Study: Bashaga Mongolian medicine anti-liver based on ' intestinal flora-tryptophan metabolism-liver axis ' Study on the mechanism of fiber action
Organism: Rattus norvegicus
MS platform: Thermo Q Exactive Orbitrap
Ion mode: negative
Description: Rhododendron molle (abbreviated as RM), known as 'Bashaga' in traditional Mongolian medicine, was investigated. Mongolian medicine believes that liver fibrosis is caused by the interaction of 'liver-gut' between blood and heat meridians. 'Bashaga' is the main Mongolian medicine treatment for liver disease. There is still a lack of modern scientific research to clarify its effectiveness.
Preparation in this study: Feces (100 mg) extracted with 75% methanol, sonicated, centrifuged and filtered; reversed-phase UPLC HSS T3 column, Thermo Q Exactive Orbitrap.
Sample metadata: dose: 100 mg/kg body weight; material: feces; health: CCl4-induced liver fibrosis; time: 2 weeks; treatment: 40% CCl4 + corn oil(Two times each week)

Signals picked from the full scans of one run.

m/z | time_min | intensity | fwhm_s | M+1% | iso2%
494.3333 | 9.76 | 3.5e5 | 11 | 24 | 33
313.1111 | 9.76 | 3.1e5 | 9 | - | -
342.1136 | 9.76 | 2.6e5 | 9 | 19 | -
118.9256 | 9.76 | 1.9e5 | 98 | - | -
388.3067 | 9.76 | 1.5e5 | 11 | - | -
321.2433 | 9.76 | 1.4e5 | 13 | - | -
556.2019 | 9.76 | 8.7e4 | 9 | - | -
332.0850 | 9.76 | 8.1e4 | 17 | - | -
431.3375 | 9.76 | 8.0e4 | 9 | - | -
429.3009 | 9.76 | 7.0e4 | 11 | - | -
531.2622 | 9.76 | 7.0e4 | 11 | - | -
594.1757 | 9.76 | 6.5e4 | 9 | - | -
558.1984 | 9.76 | 5.5e4 | 9 | - | -
103.9188 | 9.76 | 3.1e4 | 35 | - | -
339.2149 | 9.80 | 4.9e5 | 9 | - | -
371.1528 | 9.80 | 2.7e5 | 13 | - | -
354.1503 | 9.80 | 1.7e5 | 13 | - | -
398.0891 | 9.80 | 7.1e4 | 13 | - | -
711.4162 | 9.80 | 6.3e4 | 9 | - | -
643.4209 | 9.80 | 4.8e4 | 7 | - | -
464.3142 | 9.84 | 5.0e5 | 11 | 23 | -
475.3426 | 9.84 | 4.5e5 | 9 | 32 | -
551.3436 | 9.84 | 2.3e5 | 11 | 26 | -
437.3640 | 9.84 | 2.3e5 | 33 | 31 | -
473.3627 | 9.84 | 1.7e5 | 30 | 34 | -
463.3432 | 9.84 | 1.2e5 | 7 | - | -
356.2807 | 9.84 | 8.4e4 | 17 | - | -
605.4418 | 9.84 | 8.1e4 | 52 | 39 | -
702.3783 | 9.84 | 6.3e4 | 15 | - | -
138.8889 | 9.84 | 6.2e4 | 43 | - | -
568.3344 | 9.84 | 5.6e4 | 9 | - | -
371.2258 | 9.84 | 4.5e4 | 15 | - | -
535.3091 | 9.84 | 4.3e4 | 11 | - | -
145.9300 | 9.84 | 4.3e4 | 28 | - | -
567.3314 | 9.84 | 4.3e4 | 9 | - | -
260.9161 | 9.84 | 4.2e4 | 39 | - | -
290.8536 | 9.84 | 3.2e4 | 28 | - | -
459.3113 | 9.87 | 2.2e5 | 11 | 29 | -
595.3845 | 9.87 | 2.1e5 | 9 | - | -
439.3792 | 9.87 | 1.0e5 | 54 | 43 | -
417.3008 | 9.87 | 6.2e4 | 20 | - | -
579.3298 | 9.87 | 5.7e4 | 43 | - | -
326.2694 | 9.87 | 5.0e4 | 15 | - | -
234.1576 | 9.87 | 3.6e4 | 46 | - | -
475.3270 | 9.91 | 2.2e5 | 9 | - | -
173.9252 | 9.91 | 1.7e5 | 50 | - | -
192.9280 | 9.91 | 1.3e5 | 76 | - | -
671.3638 | 9.91 | 1.3e5 | 9 | - | -
647.3616 | 9.91 | 1.1e5 | 22 | 45 | -
575.2518 | 9.91 | 9.7e4 | 11 | - | -
589.3008 | 9.91 | 6.5e4 | 7 | - | -
116.9317 | 9.91 | 6.3e4 | 28 | - | -
492.1089 | 9.91 | 4.9e4 | 11 | - | -
413.8810 | 9.91 | 4.5e4 | 24 | - | -
211.9138 | 9.91 | 4.1e4 | 48 | - | -
541.3177 | 9.91 | 3.5e4 | 13 | - | -
413.3058 | 9.94 | 3.5e5 | 9 | 36 | -
655.3376 | 9.94 | 3.1e5 | 9 | 37 | -
498.3435 | 9.94 | 2.1e5 | 24 | 40 | -
283.2276 | 9.94 | 1.7e5 | 11 | - | -
501.3427 | 9.94 | 1.6e5 | 9 | - | -
461.3275 | 9.94 | 1.2e5 | 17 | 32 | -
471.3246 | 9.94 | 1.1e5 | 9 | 35 | -
481.3531 | 9.94 | 7.5e4 | 11 | - | -
535.2728 | 9.94 | 6.3e4 | 11 | - | -
533.3843 | 9.94 | 5.9e4 | 24 | - | -
396.8908 | 9.94 | 5.6e4 | 56 | - | -
465.3946 | 9.94 | 5.4e4 | 52 | - | -
119.9063 | 9.94 | 5.0e4 | 46 | - | -
247.8919 | 9.94 | 3.7e4 | 13 | - | -
358.8411 | 9.94 | 3.2e4 | 39 | - | -
200.8505 | 9.94 | 3.2e4 | 43 | - | -
244.0040 | 9.94 | 3.0e4 | 35 | - | -
398.8862 | 9.94 | 2.7e4 | 26 | - | -
394.8903 | 9.98 | 1.1e5 | 54 | - | -
199.8502 | 9.98 | 1.1e5 | 80 | - | -
209.9183 | 9.98 | 9.6e4 | 80 | - | -
163.8963 | 9.98 | 8.7e4 | 39 | - | -
557.3146 | 9.98 | 8.0e4 | 15 | - | -
435.3118 | 9.98 | 7.3e4 | 11 | - | -
163.9125 | 9.98 | 5.1e4 | 97 | - | -
345.8937 | 9.98 | 4.0e4 | 20 | - | -
425.2830 | 9.98 | 3.3e4 | 11 | - | -
350.0462 | 9.98 | 3.3e4 | 33 | - | -
469.2568 | 10.02 | 2.0e5 | 33 | 29 | -
313.2748 | 10.02 | 1.4e5 | 9 | - | -
234.8193 | 10.02 | 6.9e4 | 43 | - | -
496.3279 | 10.02 | 5.5e4 | 11 | - | -
509.3841 | 10.02 | 4.3e4 | 20 | - | -
343.8932 | 10.02 | 3.5e4 | 43 | - | -
567.2546 | 10.02 | 2.7e4 | 13 | - | -
525.2879 | 10.02 | 2.6e4 | 20 | - | -
428.8705 | 10.02 | 2.5e4 | 22 | - | -
215.9933 | 10.02 | 2.5e4 | 17 | - | -
663.4804 | 10.02 | 2.5e4 | 20 | - | -
505.2261 | 10.05 | 5.0e5 | 7 | - | -
427.2827 | 10.05 | 4.7e5 | 9 | - | -
473.2883 | 10.05 | 3.9e5 | 9 | 30 | -
499.2676 | 10.05 | 3.7e5 | 17 | 22 | -
490.2785 | 10.05 | 2.9e5 | 7 | - | -
447.3477 | 10.05 | 1.7e5 | 9 | 29 | -
146.9224 | 10.05 | 1.1e5 | 20 | - | -
495.2702 | 10.05 | 9.8e4 | 15 | - | -
443.3483 | 10.05 | 7.6e4 | 9 | - | -
460.3386 | 10.05 | 7.3e4 | 7 | - | -
171.9459 | 10.05 | 4.6e4 | 69 | - | -
299.9187 | 10.05 | 4.1e4 | 43 | - | -
100.9245 | 10.05 | 2.7e4 | 15 | - | -
312.2543 | 10.09 | 2.2e5 | 9 | - | -
471.3478 | 10.09 | 8.7e4 | 24 | - | -
328.9035 | 10.09 | 6.5e4 | 48 | - | -
194.9235 | 10.09 | 5.5e4 | 39 | - | -
148.9176 | 10.09 | 5.2e4 | 46 | - | -
316.7785 | 10.09 | 3.9e4 | 69 | - | -
277.9062 | 10.09 | 3.2e4 | 50 | - | -
142.9950 | 10.09 | 2.7e4 | 43 | - | -
478.3626 | 10.09 | 2.6e4 | 24 | - | -
728.4862 | 10.09 | 2.5e4 | 43 | - | -
114.9327 | 10.13 | 4.3e5 | 107 | - | -
471.3107 | 10.13 | 3.5e5 | 9 | 36 | -
401.1423 | 10.13 | 3.2e5 | 9 | - | -
455.3164 | 10.13 | 1.5e5 | 9 | - | -
594.3772 | 10.13 | 9.0e4 | 9 | - | -
523.3060 | 10.13 | 5.8e4 | 20 | - | -
372.2574 | 10.13 | 3.6e4 | 15 | - | -
513.2884 | 10.13 | 3.6e4 | 11 | - | -
501.3432 | 10.16 | 2.8e5 | 11 | 33 | -
297.2432 | 10.16 | 1.5e5 | 13 | 21 | -
431.3161 | 10.16 | 9.8e4 | 13 | - | -
631.5264 | 10.16 | 2.9e4 | 20 | - | -
537.3198 | 10.20 | 3.7e5 | 11 | - | -
701.4309 | 10.20 | 2.0e5 | 9 | - | -
486.2679 | 10.20 | 1.6e5 | 9 | - | -
539.3165 | 10.20 | 1.2e5 | 9 | - | -
619.2784 | 10.20 | 1.1e5 | 9 | - | -
601.2676 | 10.20 | 9.8e4 | 11 | - | -
295.9223 | 10.20 | 8.3e4 | 91 | - | -
415.2851 | 10.20 | 7.5e4 | 13 | - | -
615.3350 | 10.20 | 6.3e4 | 9 | - | -
333.1352 | 10.20 | 5.2e4 | 15 | - | -
350.1250 | 10.20 | 4.8e4 | 15 | - | -
225.1490 | 10.20 | 4.3e4 | 56 | - | -
159.9853 | 10.20 | 3.5e4 | 45 | - | -
297.9224 | 10.20 | 2.9e4 | 43 | - | -
447.3113 | 10.20 | 2.7e4 | 28 | - | -
577.3588 | 10.23 | 2.2e5 | 9 | - | -
507.2330 | 10.23 | 1.1e5 | 28 | - | -
586.5046 | 10.23 | 7.6e4 | 19 | - | -
235.9256 | 10.23 | 5.2e4 | 19 | - | -
575.2208 | 10.23 | 3.4e4 | 24 | - | -
469.3317 | 10.27 | 3.5e5 | 9 | 30 | -
444.3113 | 10.27 | 3.5e5 | 9 | - | -
528.4013 | 10.27 | 3.0e5 | 7 | - | -
406.1449 | 10.27 | 2.8e5 | 9 | - | -
518.3724 | 10.27 | 2.4e5 | 7 | - | -
607.4574 | 10.27 | 2.0e5 | 13 | 39 | -
462.1199 | 10.27 | 1.9e5 | 9 | - | -
463.2885 | 10.27 | 6.8e4 | 15 | - | -
356.2051 | 10.31 | 4.8e5 | 9 | 15 | -
371.1527 | 10.31 | 3.2e5 | 9 | - | -
354.1500 | 10.31 | 2.0e5 | 9 | - | -
507.3085 | 10.31 | 1.5e5 | 43 | 29 | -
609.4732 | 10.31 | 1.3e5 | 9 | - | -
507.2723 | 10.31 | 1.3e5 | 9 | - | -
382.2961 | 10.31 | 1.1e5 | 13 | - | -
603.4945 | 10.31 | 8.1e4 | 17 | 34 | -
539.1719 | 10.31 | 7.9e4 | 17 | - | -
218.8522 | 10.31 | 5.2e4 | 30 | - | -
225.2217 | 10.31 | 4.9e4 | 13 | - | -
174.8629 | 10.31 | 4.5e4 | 43 | - | -
136.0253 | 10.31 | 3.5e4 | 9 | - | -
614.5355 | 10.31 | 3.4e4 | 15 | - | -
353.2307 | 10.34 | 3.4e5 | 9 | 20 | -
385.1685 | 10.34 | 2.1e5 | 9 | 24 | -
457.3322 | 10.34 | 1.9e5 | 9 | - | -
340.2852 | 10.34 | 1.8e5 | 15 | - | -
535.3482 | 10.34 | 1.7e5 | 13 | 30 | -
715.3902 | 10.34 | 1.5e5 | 20 | - | -
370.2207 | 10.34 | 9.0e4 | 7 | - | -
115.9153 | 10.34 | 7.5e4 | 15 | - | -
191.1069 | 10.34 | 6.6e4 | 67 | - | -
473.3269 | 10.38 | 4.8e5 | 9 | 33 | -
623.4155 | 10.38 | 3.5e5 | 6 | 34 | -
453.1947 | 10.38 | 2.0e5 | 13 | - | -
116.9237 | 10.38 | 1.0e5 | 20 | - | -
473.2904 | 10.38 | 8.1e4 | 11 | - | -
475.2880 | 10.38 | 4.9e4 | 58 | - | -
144.9194 | 10.38 | 3.6e4 | 22 | - | -
377.1061 | 10.38 | 3.5e4 | 28 | - | -
330.8991 | 10.38 | 3.4e4 | 35 | - | -
298.1561 | 10.42 | 1.3e5 | 30 | - | -
461.3632 | 10.42 | 9.6e4 | 11 | - | -
415.3216 | 10.42 | 5.9e4 | 15 | - | -
524.2235 | 10.42 | 5.8e4 | 22 | - | -
257.8562 | 10.42 | 4.6e4 | 26 | - | -
338.7606 | 10.42 | 4.3e4 | 22 | - | -
306.9189 | 10.42 | 3.9e4 | 22 | - | -
412.3510 | 10.42 | 3.4e4 | 28 | - | -
367.9063 | 10.42 | 3.4e4 | 30 | - | -
218.8756 | 10.42 | 2.9e4 | 19 | - | -
326.2697 | 10.45 | 3.0e5 | 9 | - | -
412.1042 | 10.45 | 3.0e5 | 9 | 18 | -
356.1294 | 10.45 | 2.7e5 | 11 | 24 | -
473.3633 | 10.45 | 2.6e5 | 9 | 37 | -
346.1005 | 10.45 | 2.5e5 | 9 | - | -
325.1320 | 10.45 | 1.6e5 | 9 | - | -
325.2170 | 10.45 | 1.4e5 | 11 | - | -
540.2171 | 10.45 | 1.2e5 | 11 | - | -
116.9314 | 10.45 | 1.1e5 | 39 | - | -
339.1264 | 10.45 | 1.1e5 | 11 | - | -
102.9306 | 10.45 | 9.2e4 | 50 | - | -
348.0976 | 10.45 | 7.7e4 | 11 | - | -
464.2870 | 10.45 | 5.7e4 | 6 | - | -
573.2882 | 10.45 | 4.8e4 | 6 | - | -
563.4311 | 10.45 | 3.9e4 | 22 | - | -
200.8506 | 10.45 | 3.8e4 | 20 | - | -
161.0094 | 10.45 | 3.8e4 | 17 | - | -
254.8517 | 10.45 | 3.7e4 | 24 | - | -
207.1019 | 10.45 | 3.7e4 | 13 | - | -
348.9623 | 10.45 | 3.7e4 | 73 | - | -
536.4034 | 10.45 | 3.7e4 | 13 | - | -
157.9301 | 10.45 | 3.6e4 | 17 | - | -
431.3163 | 10.49 | 1.3e5 | 17 | 34 | -
365.1402 | 10.49 | 4.7e4 | 26 | - | -
145.0498 | 10.49 | 4.5e4 | 11 | - | -
178.8391 | 10.49 | 4.0e4 | 17 | - | -
479.3366 | 10.49 | 3.8e4 | 15 | - | -
177.0912 | 10.49 | 3.0e4 | 30 | - | -
323.2586 | 10.49 | 2.8e4 | 19 | - | -
118.9255 | 10.52 | 3.6e5 | 37 | - | -
386.2908 | 10.52 | 2.0e5 | 13 | - | -
338.2699 | 10.52 | 1.8e5 | 9 | - | -
327.2901 | 10.52 | 1.8e5 | 11 | 23 | -
565.3592 | 10.52 | 1.6e5 | 11 | - | -
466.3073 | 10.52 | 1.5e5 | 90 | - | -
184.9149 | 10.52 | 1.3e5 | 80 | - | -
475.3427 | 10.52 | 1.3e5 | 11 | - | -
359.8624 | 10.52 | 7.6e4 | 30 | - | -
116.8933 | 10.52 | 4.3e4 | 37 | - | -
378.7532 | 10.52 | 4.0e4 | 39 | - | -
762.5323 | 10.52 | 3.9e4 | 11 | - | -
256.8460 | 10.56 | 3.4e5 | 52 | - | -
673.5404 | 10.56 | 2.1e5 | 19 | 45 | -
284.8409 | 10.56 | 1.8e5 | 39 | - | -
217.8532 | 10.56 | 1.5e5 | 52 | - | -
309.1706 | 10.56 | 5.8e4 | 34 | - | -
352.9053 | 10.56 | 5.1e4 | 15 | - | -
342.8723 | 10.56 | 4.9e4 | 43 | - | -
323.9091 | 10.56 | 4.8e4 | 15 | - | -
340.8991 | 10.56 | 4.3e4 | 7 | - | -
198.9332 | 10.56 | 3.6e4 | 50 | - | -
364.9814 | 10.56 | 3.3e4 | 17 | - | -
410.8605 | 10.56 | 3.1e4 | 13 | - | -
761.5211 | 10.56 | 3.0e4 | 15 | - | -
360.9156 | 10.56 | 2.9e4 | 11 | - | -
455.9220 | 10.56 | 2.7e4 | 17 | - | -
214.8586 | 10.60 | 7.1e4 | 32 | - | -
469.9125 | 10.60 | 6.4e4 | 54 | - | -
212.9102 | 10.60 | 6.1e4 | 26 | - | -
238.9312 | 10.60 | 5.5e4 | 26 | - | -
427.8498 | 10.60 | 3.8e4 | 30 | - | -
174.0010 | 10.60 | 3.7e4 | 21 | - | -
102.9554 | 10.60 | 3.4e4 | 45 | - | -
391.2253 | 10.60 | 3.1e4 | 34 | - | -
382.1303 | 10.60 | 2.8e4 | 32 | - | -
520.9092 | 10.60 | 2.8e4 | 19 | - | -
663.4796 | 10.60 | 2.7e4 | 24 | - | -
118.9255 | 10.63 | 3.5e5 | 15 | - | -
267.9277 | 10.63 | 1.8e5 | 60 | - | -
116.9309 | 10.63 | 8.8e4 | 37 | - | -
365.2304 | 10.63 | 8.3e4 | 9 | - | -
257.8462 | 10.63 | 7.9e4 | 52 | - | -
447.3480 | 10.63 | 7.9e4 | 9 | - | -
274.8853 | 10.63 | 6.9e4 | 52 | - | -
174.8862 | 10.63 | 6.1e4 | 43 | - | -
306.8229 | 10.63 | 4.8e4 | 24 | - | -
138.0185 | 10.63 | 3.8e4 | 24 | - | -
255.9217 | 10.63 | 3.2e4 | 11 | - | -
280.9749 | 10.63 | 3.1e4 | 26 | - | -
138.9092 | 10.63 | 3.1e4 | 43 | - | -
459.3479 | 10.67 | 9.0e4 | 15 | - | -
426.8004 | 10.67 | 4.2e4 | 6 | - | -
182.0060 | 10.67 | 4.1e4 | 22 | - | -
427.2978 | 10.70 | 4.1e5 | 8 | - | -
454.3170 | 10.70 | 1.6e5 | 6 | - | -
388.2855 | 10.70 | 8.9e4 | 15 | - | -
535.3092 | 10.70 | 6.6e4 | 15 | - | -
486.9028 | 10.70 | 4.5e4 | 19 | - | -
117.0180 | 10.70 | 4.0e4 | 13 | - | -
251.0922 | 10.70 | 3.8e4 | 71 | - | -
447.3351 | 10.74 | 1.6e5 | 9 | - | -
438.1196 | 10.74 | 1.4e5 | 11 | - | -
118.9314 | 10.74 | 1.3e5 | 110 | - | -
411.3589 | 10.74 | 1.2e5 | 9 | - | -
339.1994 | 10.74 | 1.1e5 | 11 | - | -
115.9151 | 10.74 | 9.8e4 | 43 | - | -
382.1450 | 10.74 | 9.2e4 | 9 | - | -
323.8130 | 10.74 | 8.7e4 | 47 | - | -
310.8414 | 10.74 | 3.3e4 | 37 | - | -
404.9244 | 10.74 | 2.7e4 | 19 | - | -
521.0697 | 10.74 | 2.7e4 | 17 | - | -
213.0145 | 10.74 | 2.6e4 | 62 | - | -
393.8428 | 10.74 | 2.5e4 | 21 | - | -
474.3542 | 10.77 | 5.0e5 | 11 | 28 | -
137.0232 | 10.77 | 1.9e5 | 71 | - | -
589.4470 | 10.77 | 1.4e5 | 45 | - | -
471.3472 | 10.77 | 8.6e4 | 11 | - | -
497.2931 | 10.77 | 8.3e4 | 13 | - | -
238.8352 | 10.77 | 7.5e4 | 26 | - | -
418.9150 | 10.77 | 7.4e4 | 24 | - | -
966.5736 | 10.77 | 4.0e4 | 11 | 80 | -
452.8962 | 10.77 | 3.0e4 | 26 | - | -
291.8751 | 10.77 | 2.9e4 | 45 | - | -
285.2433 | 10.81 | 4.0e5 | 11 | 16 | -
253.1442 | 10.81 | 1.2e5 | 71 | - | -
426.3010 | 10.81 | 8.9e4 | 11 | - | -
487.2728 | 10.81 | 4.8e4 | 11 | - | -
204.9238 | 10.81 | 4.7e4 | 24 | - | -
527.3043 | 10.81 | 4.4e4 | 15 | - | -
376.8526 | 10.81 | 4.2e4 | 30 | - | -
352.2852 | 10.85 | 2.2e5 | 11 | - | -
699.3192 | 10.85 | 9.4e4 | 13 | - | -
549.3195 | 10.85 | 7.1e4 | 32 | - | -
136.8618 | 10.85 | 5.7e4 | 15 | - | -
245.0025 | 10.85 | 4.1e4 | 17 | - | -
142.0399 | 10.85 | 4.0e4 | 34 | - | -
222.0012 | 10.85 | 2.8e4 | 15 | - | -
461.3634 | 10.88 | 2.4e5 | 11 | 21 | -
106.0397 | 10.88 | 1.8e5 | 9 | - | -
307.2642 | 10.88 | 7.9e4 | 9 | - | -
157.9696 | 10.88 | 6.6e4 | 47 | - | -
157.0107 | 10.88 | 4.4e4 | 17 | - | -
255.9215 | 10.88 | 3.0e4 | 19 | - | -
339.1477 | 10.92 | 2.6e5 | 6 | - | -
116.9236 | 10.92 | 1.2e5 | 21 | - | -
386.2734 | 10.92 | 1.2e5 | 6 | - | -
263.9847 | 10.92 | 7.8e4 | 45 | - | -
456.8387 | 10.92 | 4.7e4 | 28 | - | -
221.0813 | 10.95 | 9.9e4 | 260 | - | -
363.9869 | 10.95 | 8.6e4 | 34 | - | -
121.9427 | 10.95 | 7.8e4 | 79 | - | -
346.9968 | 10.95 | 7.0e4 | 19 | - | -
321.0433 | 10.95 | 6.5e4 | 17 | - | -
280.9751 | 10.95 | 5.9e4 | 24 | - | -
454.2253 | 10.95 | 3.4e4 | 13 | - | -
195.9967 | 10.99 | 3.5e5 | 52 | - | -
553.3198 | 10.99 | 3.2e5 | 11 | 39 | -
181.0708 | 10.99 | 2.3e5 | 84 | - | -
115.9150 | 10.99 | 1.6e5 | 19 | - | -
663.3566 | 10.99 | 1.5e5 | 15 | 56 | -
265.9505 | 10.99 | 1.4e5 | 65 | - | -
333.9379 | 10.99 | 1.4e5 | 56 | - | -
399.1845 | 10.99 | 1.3e5 | 11 | - | -
194.9050 | 10.99 | 1.3e5 | 15 | - | -
431.1926 | 10.99 | 1.2e5 | 13 | - | -
279.0093 | 10.99 | 1.2e5 | 60 | - | -
160.9344 | 10.99 | 1.1e5 | 19 | - | -
627.4099 | 10.99 | 7.8e4 | 13 | - | -
523.3052 | 10.99 | 7.4e4 | 13 | - | -
511.2728 | 10.99 | 6.0e4 | 30 | - | -
421.9415 | 10.99 | 5.8e4 | 11 | - | -
199.9108 | 10.99 | 4.8e4 | 103 | - | -
513.2884 | 10.99 | 4.5e4 | 22 | - | -
137.9655 | 10.99 | 2.7e4 | 22 | - | -
465.3039 | 11.02 | 4.6e5 | 95 | - | -
248.9601 | 11.02 | 3.6e5 | 17 | - | -
299.2589 | 11.02 | 3.0e5 | 9 | - | -
602.2400 | 11.02 | 2.3e5 | 9 | 40 | -
316.9474 | 11.02 | 2.2e5 | 13 | - | -
285.9667 | 11.02 | 2.0e5 | 34 | - | -
353.9540 | 11.02 | 2.0e5 | 22 | - | -
329.0278 | 11.02 | 1.9e5 | 11 | - | -
301.0328 | 11.02 | 1.7e5 | 15 | - | -
146.9205 | 11.02 | 1.6e5 | 30 | - | -
180.9721 | 11.02 | 1.6e5 | 17 | - | -
511.3080 | 11.02 | 1.5e5 | 11 | 19 | -
384.9355 | 11.02 | 1.4e5 | 13 | - | -
521.3819 | 11.02 | 1.2e5 | 17 | 24 | -
237.0612 | 11.02 | 1.2e5 | 73 | - | -
178.8423 | 11.02 | 1.2e5 | 17 | - | -
671.4358 | 11.02 | 1.2e5 | 13 | - | -
209.0659 | 11.02 | 1.2e5 | 58 | - | -
356.0467 | 11.02 | 1.2e5 | 17 | - | -
279.2328 | 11.02 | 1.1e5 | 6 | - | -
452.9223 | 11.02 | 9.9e4 | 13 | - | -
609.4715 | 11.02 | 9.6e4 | 13 | - | -
613.4442 | 11.02 | 9.5e4 | 9 | - | -
401.9250 | 11.02 | 9.4e4 | 17 | - | -
331.9721 | 11.02 | 8.8e4 | 11 | - | -
197.9623 | 11.02 | 8.8e4 | 95 | - | -
115.9532 | 11.02 | 8.7e4 | 26 | - | -
715.4625 | 11.02 | 8.5e4 | 15 | - | -
424.1557 | 11.02 | 8.4e4 | 11 | - | -
166.0216 | 11.02 | 7.6e4 | 13 | - | -
583.3836 | 11.02 | 7.6e4 | 9 | - | -
136.8976 | 11.02 | 7.4e4 | 11 | - | -
136.0252 | 11.02 | 7.0e4 | 11 | - | -
590.4498 | 11.02 | 7.0e4 | 30 | - | -
134.8881 | 11.02 | 6.7e4 | 9 | - | -
180.8391 | 11.02 | 5.9e4 | 15 | - | -
